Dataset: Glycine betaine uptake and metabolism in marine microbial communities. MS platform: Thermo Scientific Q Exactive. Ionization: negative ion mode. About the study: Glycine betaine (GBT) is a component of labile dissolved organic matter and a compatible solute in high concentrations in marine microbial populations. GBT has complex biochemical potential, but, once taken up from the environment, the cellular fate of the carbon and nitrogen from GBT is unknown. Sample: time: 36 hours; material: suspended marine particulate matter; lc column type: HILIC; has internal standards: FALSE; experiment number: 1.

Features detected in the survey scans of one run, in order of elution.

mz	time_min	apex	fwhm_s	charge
61.988	0.05	8.5e5	2	-
60.987	0.06	1.1e6	4	-
115.920	0.08	1.5e6	3	-
96.959	0.08	1.5e6	3	-
90.009	0.08	1.3e6	2	-
99.925	0.08	1.1e6	3	-
131.035	0.08	6.5e5	3	-
106.040	0.09	4.2e6	2	-
80.964	0.09	3.3e6	2	-
107.035	0.09	1.5e6	3	-
63.991	0.09	1.4e6	4	-
140.965	0.09	6.4e5	2	-
65.997	0.10	5.0e6	2	-
73.016	0.10	4.5e6	4	-
68.013	0.10	4.5e6	2	-
74.024	0.10	2.1e6	3	-
109.040	0.10	2.0e6	2	-
91.029	0.10	1.9e6	2	-
92.024	0.10	1.8e6	2	-
122.035	0.10	1.7e6	2	-
69.008	0.10	1.6e6	2	-
98.024	0.10	1.5e6	2	-
93.008	0.10	1.5e6	3	-
99.019	0.10	1.3e6	2	-
107.024	0.10	1.3e6	2	-
82.029	0.10	1.2e6	2	-
95.024	0.10	1.2e6	2	-
111.019	0.10	1.1e6	4	-
96.008	0.10	1.0e6	2	-
125.035	0.10	9.5e5	2	-
136.051	0.10	8.1e5	2	-
85.003	0.10	7.4e5	2	-
97.040	0.10	7.2e5	2	-
81.045	0.10	6.7e5	2	-
124.051	0.10	6.3e5	2	-
148.051	0.10	6.3e5	2	-
60.988	0.13	4.1e6	2	1
80.964	0.13	1.9e6	5	-
60.995	0.13	1.5e6	2	-
114.935	0.13	7.3e5	7	-
